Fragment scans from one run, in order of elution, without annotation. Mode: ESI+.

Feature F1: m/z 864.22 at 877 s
- mz = 567.07 intensity = 2
- mz = 595.00 intensity = 2
- mz = 613.09 intensity = 6
- mz = 692.30 intensity = 5
- mz = 710.18 intensity = 100
- mz = 711.20 intensity = 23
- mz = 835.39 intensity = 1
- mz = 846.23 intensity = 16
- mz = 847.21 intensity = 6
- mz = 864.23 intensity = 50

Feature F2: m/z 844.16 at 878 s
- mz = 358.91 intensity = 37
- mz = 359.88 intensity = 42
- mz = 459.82 intensity = 23
- mz = 460.87 intensity = 17
- mz = 484.03 intensity = 17
- mz = 485.05 intensity = 30
- mz = 554.81 intensity = 47
- mz = 555.85 intensity = 100
- mz = 573.73 intensity = 31
- mz = 825.13 intensity = 37

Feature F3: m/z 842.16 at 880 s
- mz = 269.75 intensity = 9
- mz = 330.76 intensity = 11
- mz = 358.84 intensity = 49
- mz = 429.87 intensity = 12
- mz = 441.81 intensity = 22
- mz = 459.84 intensity = 21
- mz = 483.97 intensity = 32
- mz = 554.86 intensity = 100
- mz = 572.71 intensity = 13
- mz = 824.08 intensity = 25

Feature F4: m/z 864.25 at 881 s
- mz = 594.95 intensity = 3
- mz = 609.01 intensity = 3
- mz = 613.16 intensity = 4
- mz = 692.24 intensity = 4
- mz = 710.21 intensity = 100
- mz = 711.21 intensity = 24
- mz = 724.12 intensity = 3
- mz = 846.24 intensity = 25
- mz = 847.29 intensity = 4
- mz = 864.24 intensity = 57

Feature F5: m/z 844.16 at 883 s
- mz = 269.81 intensity = 13
- mz = 358.89 intensity = 26
- mz = 359.87 intensity = 29
- mz = 384.01 intensity = 17
- mz = 460.88 intensity = 25
- mz = 484.98 intensity = 23
- mz = 554.80 intensity = 48
- mz = 555.83 intensity = 100
- mz = 573.91 intensity = 18
- mz = 825.15 intensity = 35

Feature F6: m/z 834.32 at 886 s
- mz = 565.01 intensity = 11
- mz = 565.96 intensity = 2
- mz = 583.11 intensity = 4
- mz = 584.13 intensity = 2
- mz = 680.18 intensity = 100
- mz = 681.16 intensity = 28
- mz = 719.22 intensity = 2
- mz = 816.13 intensity = 3
- mz = 817.31 intensity = 2
- mz = 834.22 intensity = 87

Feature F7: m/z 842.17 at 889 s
- mz = 358.99 intensity = 74
- mz = 360.01 intensity = 23
- mz = 460.00 intensity = 29
- mz = 482.47 intensity = 26
- mz = 484.05 intensity = 46
- mz = 554.80 intensity = 69
- mz = 572.05 intensity = 26
- mz = 572.90 intensity = 30
- mz = 823.15 intensity = 100
- mz = 824.18 intensity = 24

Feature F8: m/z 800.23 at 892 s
- mz = 330.87 intensity = 3
- mz = 358.97 intensity = 20
- mz = 441.96 intensity = 8
- mz = 443.88 intensity = 100
- mz = 556.91 intensity = 91
- mz = 584.06 intensity = 4
- mz = 601.95 intensity = 4
- mz = 710.96 intensity = 3
- mz = 781.56 intensity = 3
- mz = 782.20 intensity = 43

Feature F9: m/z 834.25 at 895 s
- mz = 565.00 intensity = 12
- mz = 583.06 intensity = 1
- mz = 592.08 intensity = 1
- mz = 680.13 intensity = 100
- mz = 681.17 intensity = 27
- mz = 719.30 intensity = 2
- mz = 720.29 intensity = 1
- mz = 778.14 intensity = 1
- mz = 816.27 intensity = 3
- mz = 834.23 intensity = 58

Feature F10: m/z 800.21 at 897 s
- mz = 330.83 intensity = 6
- mz = 358.91 intensity = 26
- mz = 442.05 intensity = 13
- mz = 443.88 intensity = 100
- mz = 494.97 intensity = 2
- mz = 556.09 intensity = 2
- mz = 556.90 intensity = 92
- mz = 584.16 intensity = 2
- mz = 710.91 intensity = 2
- mz = 782.11 intensity = 34

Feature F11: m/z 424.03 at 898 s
- mz = 356.13 intensity = 14
- mz = 370.20 intensity = 5
- mz = 388.06 intensity = 64
- mz = 391.40 intensity = 2
- mz = 392.02 intensity = 100
- mz = 406.03 intensity = 49
- mz = 424.08 intensity = 2

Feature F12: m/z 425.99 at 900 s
- mz = 356.23 intensity = 2
- mz = 358.30 intensity = 3
- mz = 370.21 intensity = 1
- mz = 388.14 intensity = 13
- mz = 389.24 intensity = 4
- mz = 390.13 intensity = 15
- mz = 393.17 intensity = 6
- mz = 394.05 intensity = 100
- mz = 407.00 intensity = 3
- mz = 408.03 intensity = 53

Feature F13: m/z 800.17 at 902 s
- mz = 330.95 intensity = 6
- mz = 358.91 intensity = 27
- mz = 442.03 intensity = 13
- mz = 443.90 intensity = 100
- mz = 494.96 intensity = 1
- mz = 556.90 intensity = 77
- mz = 583.99 intensity = 2
- mz = 598.01 intensity = 2
- mz = 692.98 intensity = 2
- mz = 782.13 intensity = 38

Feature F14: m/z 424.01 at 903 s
- mz = 356.13 intensity = 12
- mz = 370.18 intensity = 4
- mz = 388.08 intensity = 53
- mz = 392.04 intensity = 100
- mz = 406.04 intensity = 48

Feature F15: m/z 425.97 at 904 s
- mz = 356.19 intensity = 4
- mz = 358.30 intensity = 3
- mz = 372.17 intensity = 2
- mz = 388.12 intensity = 15
- mz = 389.22 intensity = 4
- mz = 390.11 intensity = 16
- mz = 393.16 intensity = 6
- mz = 394.05 intensity = 100
- mz = 407.19 intensity = 3
- mz = 408.04 intensity = 56

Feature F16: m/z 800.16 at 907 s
- mz = 243.89 intensity = 2
- mz = 330.87 intensity = 6
- mz = 358.90 intensity = 23
- mz = 442.05 intensity = 16
- mz = 443.90 intensity = 96
- mz = 556.89 intensity = 100
- mz = 580.08 intensity = 3
- mz = 584.09 intensity = 3
- mz = 711.15 intensity = 3
- mz = 782.15 intensity = 31

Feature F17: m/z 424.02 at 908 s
- mz = 356.13 intensity = 11
- mz = 370.12 intensity = 4
- mz = 388.07 intensity = 38
- mz = 392.04 intensity = 100
- mz = 406.05 intensity = 44
- mz = 424.10 intensity = 3

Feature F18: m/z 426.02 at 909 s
- mz = 356.12 intensity = 2
- mz = 358.11 intensity = 3
- mz = 370.41 intensity = 2
- mz = 388.04 intensity = 11
- mz = 388.92 intensity = 2
- mz = 390.10 intensity = 12
- mz = 393.12 intensity = 5
- mz = 394.04 intensity = 100
- mz = 408.06 intensity = 51
- mz = 426.11 intensity = 2

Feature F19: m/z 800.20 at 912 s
- mz = 330.88 intensity = 5
- mz = 358.91 intensity = 31
- mz = 442.02 intensity = 15
- mz = 443.89 intensity = 100
- mz = 556.89 intensity = 85
- mz = 580.06 intensity = 1
- mz = 597.95 intensity = 3
- mz = 601.82 intensity = 2
- mz = 710.93 intensity = 3
- mz = 782.13 intensity = 39

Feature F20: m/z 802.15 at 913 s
- mz = 359.91 intensity = 25
- mz = 442.00 intensity = 14
- mz = 442.95 intensity = 18
- mz = 443.94 intensity = 53
- mz = 445.00 intensity = 78
- mz = 445.92 intensity = 15
- mz = 556.91 intensity = 46
- mz = 557.93 intensity = 100
- mz = 783.11 intensity = 61
- mz = 784.20 intensity = 17

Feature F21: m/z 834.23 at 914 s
- mz = 564.99 intensity = 3
- mz = 583.15 intensity = 6
- mz = 592.13 intensity = 1
- mz = 680.18 intensity = 100
- mz = 681.20 intensity = 10
- mz = 719.25 intensity = 2
- mz = 737.31 intensity = 3
- mz = 816.02 intensity = 2
- mz = 834.24 intensity = 46

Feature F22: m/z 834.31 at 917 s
- mz = 537.07 intensity = 1
- mz = 565.01 intensity = 3
- mz = 583.12 intensity = 6
- mz = 584.01 intensity = 2
- mz = 591.36 intensity = 1
- mz = 680.18 intensity = 100
- mz = 681.19 intensity = 28
- mz = 737.17 intensity = 2
- mz = 816.11 intensity = 4
- mz = 834.23 intensity = 71

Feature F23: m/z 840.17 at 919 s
- mz = 396.79 intensity = 7
- mz = 444.04 intensity = 27
- mz = 482.09 intensity = 40
- mz = 570.95 intensity = 57
- mz = 597.90 intensity = 6
- mz = 627.44 intensity = 5
- mz = 725.02 intensity = 17
- mz = 804.39 intensity = 8
- mz = 816.19 intensity = 5
- mz = 822.00 intensity = 100

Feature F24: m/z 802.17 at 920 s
- mz = 330.95 intensity = 13
- mz = 360.73 intensity = 11
- mz = 443.85 intensity = 32
- mz = 444.93 intensity = 100
- mz = 445.82 intensity = 17
- mz = 556.88 intensity = 45
- mz = 557.84 intensity = 92
- mz = 558.87 intensity = 27
- mz = 711.90 intensity = 14
- mz = 783.30 intensity = 35

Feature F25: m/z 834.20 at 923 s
- mz = 537.16 intensity = 2
- mz = 583.09 intensity = 6
- mz = 680.16 intensity = 100
- mz = 681.21 intensity = 21
- mz = 694.20 intensity = 12
- mz = 695.20 intensity = 2
- mz = 718.92 intensity = 2
- mz = 737.32 intensity = 3
- mz = 816.26 intensity = 2
- mz = 834.17 intensity = 81

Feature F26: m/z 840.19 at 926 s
- mz = 330.81 intensity = 5
- mz = 358.75 intensity = 7
- mz = 396.98 intensity = 12
- mz = 443.91 intensity = 16
- mz = 482.04 intensity = 27
- mz = 570.96 intensity = 67
- mz = 628.02 intensity = 4
- mz = 724.98 intensity = 9
- mz = 755.11 intensity = 7
- mz = 822.19 intensity = 100

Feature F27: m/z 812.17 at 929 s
- mz = 331.00 intensity = 10
- mz = 358.90 intensity = 43
- mz = 429.92 intensity = 28
- mz = 443.91 intensity = 100
- mz = 454.01 intensity = 7
- mz = 514.93 intensity = 19
- mz = 542.89 intensity = 40
- mz = 556.89 intensity = 100
- mz = 697.26 intensity = 8
- mz = 794.18 intensity = 19

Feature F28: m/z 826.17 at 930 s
- mz = 429.94 intensity = 8
- mz = 512.01 intensity = 15
- mz = 556.95 intensity = 18
- mz = 596.05 intensity = 8
- mz = 626.08 intensity = 9
- mz = 627.01 intensity = 22
- mz = 628.06 intensity = 11
- mz = 709.95 intensity = 13
- mz = 711.10 intensity = 8
- mz = 808.10 intensity = 100

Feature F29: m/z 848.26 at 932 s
- mz = 523.16 intensity = 5
- mz = 579.06 intensity = 89
- mz = 580.05 intensity = 23
- mz = 694.13 intensity = 91
- mz = 695.09 intensity = 19
- mz = 708.23 intensity = 4
- mz = 733.16 intensity = 30
- mz = 734.14 intensity = 10
- mz = 830.23 intensity = 13
- mz = 848.25 intensity = 100

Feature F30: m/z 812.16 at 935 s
- mz = 269.97 intensity = 6
- mz = 358.93 intensity = 41
- mz = 429.78 intensity = 21
- mz = 443.93 intensity = 100
- mz = 453.88 intensity = 11
- mz = 514.94 intensity = 13
- mz = 542.87 intensity = 35
- mz = 556.89 intensity = 100
- mz = 696.99 intensity = 7
- mz = 794.13 intensity = 23

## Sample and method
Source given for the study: six distinct collections of cyanobacteria
Acquired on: LCQ Classic
Preparation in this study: Cyanobacterial extracts fractionated into nine fractions by polarity; LC-MS/MS on an LCQ Classic.
Title: Molecular networking as a dereplication strategy-Figure 3
